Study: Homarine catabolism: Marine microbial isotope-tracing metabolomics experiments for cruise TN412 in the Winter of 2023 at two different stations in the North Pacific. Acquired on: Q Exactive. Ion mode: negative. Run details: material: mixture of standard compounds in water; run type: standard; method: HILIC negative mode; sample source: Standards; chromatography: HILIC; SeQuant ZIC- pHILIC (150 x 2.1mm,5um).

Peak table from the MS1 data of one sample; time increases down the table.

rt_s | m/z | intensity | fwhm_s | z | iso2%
1384 | 249.977 | 1.2e5 | 6 | - | -
1384 | 80.916 | 6.6e4 | 8 | - | -
1385 | 174.974 | 4.3e4 | 12 | - | -
1385 | 174.940 | 2.9e4 | 11 | - | -
1386 | 253.925 | 4.5e4 | 13 | - | -
1386 | 150.959 | 3.4e4 | 30 | - | -
1386 | 262.414 | 2.8e4 | 9 | - | -
1386 | 257.948 | 2.6e4 | 7 | - | -
1386 | 113.024 | 2.2e4 | 25 | - | -
1386 | 123.968 | 2.2e4 | 6 | - | -
1387 | 207.953 | 4.2e4 | 20 | - | -
1387 | 258.944 | 3.8e4 | 60 | - | -
1387 | 188.459 | 3.4e4 | 18 | - | -
1387 | 146.024 | 2.9e4 | 6 | - | -
1387 | 209.448 | 2.9e4 | 9 | - | -
1388 | 129.091 | 1.1e5 | 5 | - | -
1388 | 221.439 | 4.7e4 | 29 | - | -
1388 | 145.973 | 4.4e4 | 6 | - | -
1388 | 348.881 | 4.1e4 | 12 | - | -
1388 | 151.039 | 3.8e4 | 21 | - | -
1389 | 311.897 | 9.1e4 | 10 | - | -
1389 | 61.027 | 6.8e4 | 29 | - | -
1389 | 242.933 | 6.3e4 | 10 | - | -
1389 | 310.898 | 6.3e4 | 19 | - | -
1389 | 250.922 | 3.2e4 | 17 | - | -
1390 | 148.961 | 2.0e5 | 196 | - | -
1390 | 122.035 | 1.3e5 | 5 | - | -
1390 | 87.019 | 4.5e4 | 12 | - | -
1390 | 249.966 | 3.1e4 | 8 | - | -
1390 | 416.363 | 3.1e4 | 9 | - | -
1390 | 264.911 | 2.8e4 | 11 | - | -
1391 | 312.398 | 6.5e4 | 65 | - | -
1392 | 158.963 | 6.5e4 | 9 | - | -
1392 | 312.897 | 5.1e4 | 21 | - | -
1392 | 318.898 | 4.4e4 | 9 | - | -
1392 | 212.017 | 4.3e4 | 115 | - | -
1392 | 115.003 | 3.4e4 | 10 | - | -
1392 | 95.979 | 3.3e4 | 6 | - | -
1393 | 213.074 | 1.5e5 | 10 | - | -
1393 | 220.938 | 6.9e4 | 9 | - | -
1393 | 263.912 | 5.4e4 | 30 | - | -
1393 | 187.958 | 5.4e4 | 28 | - | -
1393 | 102.988 | 4.7e4 | 53 | - | -
1393 | 254.425 | 4.0e4 | 11 | - | -
1393 | 347.882 | 3.7e4 | 13 | - | -
1393 | 255.424 | 2.8e4 | 11 | - | -
1394 | 166.062 | 5.0e4 | 7 | - | -
1394 | 221.937 | 4.8e4 | 33 | - | -
1394 | 243.932 | 3.6e4 | 21 | - | -
1394 | 150.959 | 3.3e4 | 11 | - | -
1394 | 354.383 | 2.7e4 | 6 | - | -
1395 | 214.080 | 1.5e5 | 158 | - | -
1395 | 221.943 | 3.7e4 | 40 | - | -
1396 | 206.952 | 1.3e5 | 233 | - | -
1396 | 141.001 | 7.0e4 | 23 | - | -
1396 | 193.973 | 5.4e4 | 64 | - | -
1396 | 212.132 | 3.5e4 | 37 | - | -
1396 | 319.387 | 3.5e4 | 16 | - | -
1396 | 192.976 | 3.2e4 | 23 | - | -
1396 | 221.445 | 4.7e4 | 27 | - | -
1396 | 274.945 | 4.5e4 | 16 | - | -
1396 | 199.170 | 2.5e4 | 7 | - | -
1397 | 180.957 | 1.1e5 | 3 | - | -
1397 | 129.055 | 6.2e4 | 48 | - | -
1397 | 84.019 | 4.2e4 | 7 | - | -
1397 | 99.044 | 2.3e4 | 4 | - | -
1398 | 250.922 | 3.9e4 | 12 | - | -
1398 | 313.897 | 3.6e4 | 8 | - | -
1398 | 264.412 | 3.0e4 | 8 | - | -
1398 | 112.998 | 2.3e4 | 8 | - | -
1399 | 253.925 | 4.9e4 | 9 | - | -
1399 | 230.955 | 4.1e4 | 41 | - | -
1399 | 313.397 | 3.4e4 | 18 | - | -
1399 | 114.933 | 3.0e4 | 11 | - | -
1400 | 211.278 | 3.1e4 | 9 | - | -
1401 | 191.975 | 2.0e5 | 272 | - | -
1401 | 249.966 | 4.8e4 | 8 | - | -
1401 | 208.449 | 4.5e4 | 43 | - | -
1401 | 288.958 | 4.5e4 | 33 | - | -
1402 | 243.434 | 5.0e4 | 7 | - | -
1402 | 254.924 | 4.3e4 | 80 | - | -
1402 | 173.977 | 3.4e4 | 15 | - | -
1403 | 61.027 | 6.0e4 | 23 | - | -
1403 | 91.039 | 2.8e4 | 11 | - | -
1403 | 155.045 | 2.4e4 | 6 | - | -
1404 | 192.963 | 4.2e4 | 57 | - | -
1405 | 256.424 | 5.4e4 | 11 | - | -
1405 | 187.958 | 4.7e4 | 22 | - | -
1405 | 149.962 | 3.9e4 | 29 | - | -
1405 | 212.133 | 3.6e4 | 11 | - | -
1405 | 99.008 | 3.5e4 | 17 | - | -
1406 | 97.040 | 1.5e5 | 10 | - | -
1406 | 78.958 | 3.1e4 | 7 | - | -
1406 | 300.924 | 2.1e4 | 6 | - | -
1407 | 230.967 | 3.9e4 | 40 | - | -
1407 | 240.935 | 3.6e4 | 8 | - | -
1408 | 145.973 | 3.9e4 | 17 | - | -
1408 | 174.940 | 3.7e4 | 7 | - | -
1409 | 261.913 | 3.3e4 | 13 | - | -
1409 | 213.074 | 1.6e5 | 14 | - | -
1409 | 61.017 | 8.9e4 | 7 | - | -
1409 | 117.091 | 5.6e4 | 49 | - | -
1409 | 156.942 | 3.8e4 | 8 | - | -
1409 | 212.876 | 3.5e4 | 17 | - | -
1409 | 226.889 | 2.7e4 | 10 | - | -
1410 | 212.131 | 3.6e4 | 13 | - | -
1410 | 151.062 | 2.9e4 | 9 | - | -
1410 | 210.974 | 2.3e4 | 18 | - | -
1411 | 166.952 | 3.3e4 | 19 | - | -
1412 | 107.037 | 2.9e4 | 11 | - | -
1414 | 61.036 | 5.8e4 | 26 | - | -
1414 | 93.017 | 3.0e4 | 6 | - | -
1415 | 61.001 | 2.1e5 | 3 | - | -
1415 | 208.949 | 6.1e4 | 12 | - | -
1415 | 73.016 | 4.6e4 | 6 | - | -
1415 | 228.070 | 3.6e4 | 15 | - | -
1415 | 143.070 | 2.9e4 | 7 | - | -
1416 | 152.983 | 9.4e4 | 65 | - | -
1416 | 117.928 | 8.3e4 | 24 | - | -
1416 | 159.030 | 3.4e4 | 9 | - | -
1416 | 221.943 | 3.3e4 | 27 | - | -
1417 | 96.008 | 1.4e5 | 18 | - | -
1417 | 170.056 | 3.1e4 | 10 | - | -
1417 | 113.023 | 3.1e4 | 6 | - | -
1417 | 198.078 | 2.4e4 | 6 | - | -
1418 | 84.008 | 6.9e4 | 16 | - | -
1418 | 226.890 | 3.3e4 | 8 | - | -
1418 | 283.265 | 2.9e4 | 10 | - | -
1419 | 146.024 | 2.8e4 | 14 | - | -
1419 | 108.039 | 2.6e4 | 6 | - | -
1420 | 121.051 | 1.6e5 | 26 | - | -
1420 | 135.944 | 1.3e5 | 32 | - | -
1420 | 123.019 | 1.2e5 | 20 | - | -
1420 | 138.066 | 1.0e5 | 21 | - | -
1420 | 263.912 | 4.3e4 | 6 | - | -
1420 | 167.057 | 4.1e4 | 17 | - | -
1420 | 180.041 | 3.8e4 | 6 | - | -
1420 | 158.963 | 3.5e4 | 9 | - | -
1420 | 218.068 | 2.1e4 | 7 | - | -
1420 | 123.038 | 1.9e4 | 6 | - | -
1421 | 257.948 | 3.9e4 | 7 | - | -
1421 | 78.958 | 3.8e4 | 9 | - | -
1421 | 119.035 | 2.9e4 | 6 | - | -
1423 | 111.055 | 1.3e5 | 24 | - | -
1423 | 61.027 | 6.1e4 | 30 | - | -
1425 | 272.924 | 5.2e4 | 18 | - | -
1425 | 92.013 | 3.2e4 | 9 | - | -
1426 | 99.027 | 2.9e4 | 6 | - | -
1427 | 96.044 | 3.4e4 | 7 | - | -
1428 | 138.030 | 1.5e5 | 22 | - | -
1428 | 131.035 | 1.4e5 | 29 | - | -
1428 | 61.036 | 4.3e4 | 15 | - | -
1428 | 288.958 | 3.8e4 | 8 | - | -
1428 | 107.037 | 3.8e4 | 21 | - | -
1428 | 112.051 | 3.4e4 | 15 | - | -
1428 | 112.998 | 3.3e4 | 7 | - | -
1428 | 221.068 | 2.9e4 | 9 | - | -
1429 | 96.969 | 8.7e4 | 74 | - | -
1429 | 99.008 | 4.1e4 | 17 | - | -
1430 | 63.999 | 7.1e4 | 92 | - | -
1430 | 216.089 | 3.3e4 | 11 | - | -
1430 | 257.948 | 2.7e4 | 12 | - | -
1431 | 61.002 | 1.7e5 | 13 | - | -
1431 | 226.889 | 3.2e4 | 6 | - | -
1432 | 186.078 | 5.1e4 | 25 | - | -
1432 | 199.170 | 3.5e4 | 23 | - | -
1434 | 258.422 | 5.3e4 | 8 | - | -
1434 | 244.925 | 4.6e4 | 18 | - | -
1434 | 188.954 | 3.8e4 | 6 | - | -
1434 | 164.082 | 3.3e4 | 9 | - | -
1435 | 61.017 | 1.1e5 | 7 | - | -
1435 | 228.070 | 3.9e4 | 9 | - | -
1436 | 184.937 | 4.5e4 | 25 | - | -
1437 | 110.043 | 1.1e5 | 14 | - | -
1437 | 135.067 | 3.9e4 | 18 | - | -
1437 | 165.030 | 3.3e4 | 6 | - | -
1438 | 82.960 | 4.7e4 | 18 | - | -
1438 | 311.405 | 4.0e4 | 6 | - | -
1438 | 142.061 | 3.2e4 | 13 | - | -
1439 | 198.956 | 8.9e4 | 33 | - | -
1440 | 173.977 | 5.8e4 | 76 | - | -
1440 | 119.035 | 3.0e4 | 8 | - | -
1440 | 134.984 | 3.0e4 | 11 | - | -
1441 | 144.975 | 9.4e4 | 24 | - | -
1441 | 80.011 | 6.5e4 | 33 | - | -
1441 | 61.036 | 6.2e4 | 27 | - | -
1442 | 172.976 | 1.7e5 | 82 | - | -
1442 | 120.971 | 1.1e5 | 48 | - | -
1442 | 182.955 | 4.6e4 | 28 | - | -
1442 | 113.060 | 3.4e4 | 5 | - | -
1443 | 133.040 | 1.5e5 | 22 | - | -
1443 | 200.057 | 4.2e4 | 18 | - | -
1443 | 148.112 | 3.3e4 | 9 | - | -
1443 | 90.019 | 2.5e4 | 4 | - | -
1444 | 149.046 | 1.9e5 | 28 | - | -
1444 | 162.959 | 1.0e5 | 18 | - | -
1444 | 257.921 | 7.3e4 | 44 | - | -
1444 | 228.932 | 4.3e4 | 21 | - | -
1444 | 232.084 | 4.3e4 | 9 | - | -
1444 | 135.038 | 4.2e4 | 6 | - | -
1444 | 97.028 | 4.0e4 | 7 | - | -
1444 | 207.088 | 4.0e4 | 4 | - | -
1444 | 230.068 | 3.4e4 | 19 | - | -
1445 | 133.051 | 1.6e5 | 43 | - | -
1445 | 159.030 | 6.7e4 | 16 | - | -
1445 | 186.078 | 6.2e4 | 15 | - | -
1445 | 94.040 | 6.1e4 | 32 | - | -
1445 | 265.910 | 5.4e4 | 22 | - | -
1445 | 142.040 | 4.7e4 | 23 | - | -
1445 | 95.060 | 3.3e4 | 14 | - | -
1445 | 115.003 | 3.3e4 | 11 | - | -
1445 | 247.912 | 2.7e4 | 8 | - | -
1446 | 87.044 | 2.1e5 | 6 | - | -
1446 | 239.923 | 6.2e4 | 22 | - | -
1446 | 121.003 | 4.4e4 | 8 | - | -
1446 | 121.029 | 2.0e5 | 79 | - | -
1446 | 246.930 | 1.7e5 | 19 | - | -
1446 | 312.902 | 6.3e4 | 21 | - | -
1446 | 96.987 | 3.5e4 | 6 | - | -
1446 | 280.906 | 3.4e4 | 6 | - | -
1446 | 137.940 | 3.0e4 | 5 | - | -
1447 | 259.920 | 5.8e4 | 15 | - | -
1447 | 311.405 | 4.8e4 | 7 | - | -
1447 | 169.061 | 4.1e4 | 6 | - | -
1448 | 304.921 | 7.3e4 | 42 | - | -
1448 | 268.919 | 5.5e4 | 30 | - | -
1448 | 181.958 | 5.4e4 | 13 | - | -
1450 | 240.946 | 4.2e4 | 19 | - | -
1450 | 122.043 | 4.0e4 | 8 | - | -
1451 | 112.998 | 5.6e4 | 11 | - | -
1451 | 212.132 | 4.1e4 | 33 | - | -
1452 | 188.939 | 5.5e4 | 19 | - | -
1452 | 192.041 | 3.4e4 | 17 | - | -
1453 | 114.985 | 6.3e4 | 44 | - | -
1453 | 83.993 | 4.5e4 | 13 | - | -
1454 | 129.055 | 7.5e4 | 59 | - | -
1454 | 96.044 | 4.5e4 | 22 | - | -
1454 | 113.023 | 3.6e4 | 12 | - | -
1455 | 61.017 | 1.7e5 | 9 | - | -
1455 | 156.942 | 1.2e5 | 66 | - | -
1455 | 117.928 | 4.4e4 | 23 | - | -
1455 | 370.893 | 4.2e4 | 6 | - | -
1456 | 61.017 | 1.7e5 | 6 | - | -
1456 | 238.949 | 1.4e5 | 69 | - | -
1456 | 61.998 | 1.2e5 | 84 | - | -
1456 | 142.962 | 9.4e4 | 33 | - | -
1456 | 310.904 | 5.7e4 | 15 | - | -
1457 | 83.000 | 4.3e4 | 10 | - | -
1458 | 173.083 | 4.6e4 | 36 | - | -
1458 | 258.921 | 4.0e4 | 13 | - | -
1458 | 211.278 | 3.2e4 | 10 | - | -
1459 | 191.975 | 5.5e4 | 8 | - | -
1459 | 200.057 | 5.4e4 | 16 | - | -
1459 | 121.003 | 4.3e4 | 5 | - | -
1459 | 206.068 | 4.1e4 | 13 | - | -
1459 | 132.029 | 3.7e4 | 6 | - | -
1459 | 146.024 | 3.1e4 | 9 | - | -
1459 | 322.919 | 7.3e4 | 12 | - | -
1459 | 135.038 | 6.7e4 | 44 | - | -
1459 | 103.029 | 4.3e4 | 9 | - | -
1459 | 256.911 | 3.8e4 | 9 | - | -
1460 | 115.029 | 4.8e4 | 23 | - | -
1461 | 89.980 | 2.9e4 | 7 | - | -
1462 | 88.039 | 4.5e4 | 21 | - | -
1462 | 152.034 | 4.0e4 | 9 | - | -
1462 | 143.070 | 3.9e4 | 32 | - | -
1463 | 99.055 | 6.4e4 | 36 | - | -
1463 | 221.068 | 6.1e4 | 32 | - | -
1463 | 84.021 | 4.0e4 | 12 | - | -
1464 | 330.900 | 4.5e4 | 29 | - | -
1464 | 114.030 | 4.4e4 | 9 | - | -
1465 | 112.014 | 8.1e4 | 36 | - | -
1465 | 138.038 | 5.4e4 | 6 | - | -
1465 | 312.902 | 5.3e4 | 7 | - | -
1465 | 204.089 | 5.1e4 | 16 | - | -
1466 | 154.061 | 2.0e5 | 41 | - | -
1466 | 112.039 | 1.5e5 | 24 | - | -
1466 | 123.038 | 9.9e4 | 45 | - | -
1466 | 164.082 | 6.2e4 | 19 | - | -
1466 | 90.018 | 5.8e4 | 6 | - | -
1466 | 148.112 | 5.5e4 | 9 | - | -
1466 | 207.052 | 5.3e4 | 8 | - | -
1466 | 127.039 | 3.8e4 | 9 | - | -
1467 | 84.027 | 1.7e5 | 11 | - | -
1467 | 139.014 | 1.1e5 | 32 | - | -
1467 | 220.084 | 6.0e4 | 14 | - | -
1467 | 135.067 | 6.0e4 | 44 | - | -
1467 | 77.013 | 5.0e4 | 9 | - | -
1467 | 244.084 | 4.5e4 | 7 | - | -
1467 | 191.093 | 4.3e4 | 6 | - | -
1467 | 188.046 | 4.1e4 | 9 | - | -
1467 | 93.017 | 3.2e4 | 7 | - | -
1467 | 178.025 | 3.1e4 | 6 | - | -
1468 | 168.077 | 6.0e4 | 33 | - | -
1468 | 143.035 | 4.5e4 | 10 | - | -
1468 | 66.017 | 4.4e4 | 7 | - | -
1468 | 87.027 | 4.1e4 | 7 | - | -
1468 | 174.041 | 3.9e4 | 5 | - | -
1469 | 123.030 | 1.1e5 | 14 | - | -
1469 | 169.061 | 6.1e4 | 23 | - | -
1469 | 206.952 | 3.9e4 | 6 | - | -
1469 | 112.027 | 3.5e4 | 12 | - | -
1470 | 117.018 | 1.8e5 | 43 | - | -
1470 | 277.918 | 7.4e4 | 63 | - | -
1470 | 157.011 | 6.0e4 | 36 | - | -
1470 | 258.921 | 5.5e4 | 7 | - | -
1470 | 115.003 | 4.3e4 | 18 | - | -
1470 | 283.638 | 3.6e4 | 12 | - | -
1470 | 212.017 | 3.5e4 | 5 | - | -
1471 | 102.988 | 5.3e4 | 58 | - | -
1473 | 102.055 | 8.5e4 | 32 | - | -
1473 | 212.132 | 4.1e4 | 9 | - | -
1474 | 96.027 | 5.6e4 | 33 | - | -
1474 | 139.062 | 4.3e4 | 17 | - | -
1474 | 151.025 | 3.9e4 | 7 | - | -
1474 | 123.929 | 2.8e4 | 7 | - | -
1475 | 135.030 | 1.7e5 | 7 | - | -
1475 | 85.040 | 1.6e5 | 36 | - | -
1475 | 177.078 | 1.6e5 | 26 | - | -
1475 | 127.014 | 1.4e5 | 40 | - | -
1475 | 147.067 | 1.4e5 | 13 | - | -
1475 | 167.046 | 1.2e5 | 15 | - | -
1475 | 96.056 | 1.1e5 | 36 | - | -
1475 | 202.073 | 1.1e5 | 34 | - | -
1475 | 88.003 | 1.1e5 | 42 | - | -
1475 | 144.056 | 9.9e4 | 14 | - | -
1475 | 176.057 | 8.6e4 | 18 | - | -
1475 | 108.044 | 6.6e4 | 45 | - | -
1475 | 119.035 | 5.9e4 | 13 | - | -
1475 | 153.049 | 4.5e4 | 15 | - | -
1475 | 179.057 | 2.1e5 | 47 | - | -
1475 | 155.045 | 2.1e5 | 13 | - | -
1475 | 97.003 | 2.0e5 | 26 | - | -
1475 | 193.073 | 2.0e5 | 39 | - | -
1475 | 100.039 | 1.9e5 | 27 | - | -
1475 | 176.046 | 1.9e5 | 35 | - | -
1475 | 101.035 | 1.9e5 | 42 | - | -
1475 | 153.030 | 1.8e5 | 41 | - | -
1475 | 159.067 | 1.8e5 | 26 | - | -
1475 | 182.057 | 1.6e5 | 12 | - | -
1475 | 205.073 | 1.6e5 | 26 | - | -
1475 | 89.013 | 1.6e5 | 42 | - | -
1475 | 171.067 | 1.2e5 | 47 | - | -
1475 | 156.041 | 1.2e5 | 35 | - | -
1475 | 92.032 | 1.1e5 | 23 | - | -
1475 | 167.057 | 1.1e5 | 25 | - | -
1475 | 177.041 | 1.1e5 | 13 | - | -
1475 | 203.057 | 1.1e5 | 32 | - | -
1475 | 96.019 | 1.0e5 | 25 | - | -
1475 | 132.019 | 9.7e4 | 18 | - | -
1475 | 109.003 | 9.6e4 | 22 | - | -
1475 | 201.078 | 9.3e4 | 27 | - | -
1475 | 159.030 | 9.1e4 | 10 | - | -
1475 | 154.025 | 8.6e4 | 31 | - | -
1475 | 217.073 | 8.5e4 | 40 | - | -
1475 | 196.072 | 8.3e4 | 34 | - | -
1475 | 172.051 | 7.9e4 | 44 | - | -
1475 | 174.067 | 7.7e4 | 15 | - | -
1475 | 192.041 | 7.1e4 | 7 | - | -
1475 | 232.084 | 6.9e4 | 25 | - | -
1475 | 200.057 | 6.4e4 | 23 | - | -
1475 | 173.083 | 6.4e4 | 19 | - | -
1475 | 80.012 | 6.3e4 | 40 | - | -
1475 | 121.003 | 6.0e4 | 26 | - | -
1475 | 138.038 | 6.0e4 | 6 | - | -
1475 | 228.089 | 5.9e4 | 8 | - | -
1475 | 109.023 | 5.8e4 | 13 | - | -
1475 | 230.068 | 5.7e4 | 19 | - | -
1475 | 117.091 | 5.5e4 | 48 | - | -
1475 | 171.041 | 5.3e4 | 43 | - | -
1475 | 144.019 | 4.0e4 | 7 | - | -
1476 | 151.062 | 9.9e4 | 39 | - | -
1476 | 124.039 | 7.8e4 | 32 | - | -
1476 | 192.077 | 5.9e4 | 27 | - | -
1476 | 109.014 | 5.6e4 | 16 | - | -
1476 | 186.078 | 5.1e4 | 33 | - | -
1476 | 228.070 | 5.0e4 | 7 | - | -
1476 | 124.003 | 4.8e4 | 5 | - | -
1476 | 212.018 | 4.0e4 | 19 | - | -
1476 | 137.071 | 3.3e4 | 5 | - | -
1477 | 168.041 | 1.9e5 | 26 | - | -
1477 | 61.115 | 1.8e5 | 16 | - | -
1477 | 162.030 | 1.4e5 | 14 | - | -
1477 | 104.024 | 1.2e5 | 44 | - | -
1477 | 194.057 | 1.2e5 | 30 | - | -
1477 | 189.041 | 7.7e4 | 34 | - | -
1477 | 120.027 | 5.9e4 | 9 | - | -
1477 | 219.088 | 5.5e4 | 37 | - | -
1477 | 198.078 | 5.1e4 | 9 | - | -
1477 | 84.021 | 5.0e4 | 23 | - | -
1477 | 140.034 | 4.6e4 | 34 | - | -
1477 | 179.046 | 4.4e4 | 8 | - | -
1478 | 138.066 | 2.0e5 | 42 | - | -
1478 | 187.062 | 2.0e5 | 44 | - | -
1478 | 115.014 | 1.9e5 | 26 | - | -
1478 | 189.078 | 1.8e5 | 47 | - | -
1478 | 173.046 | 1.6e5 | 25 | - | -
1478 | 87.019 | 1.6e5 | 27 | - | -
1478 | 157.051 | 1.6e5 | 26 | - | -
1478 | 112.003 | 1.5e5 | 28 | - | -
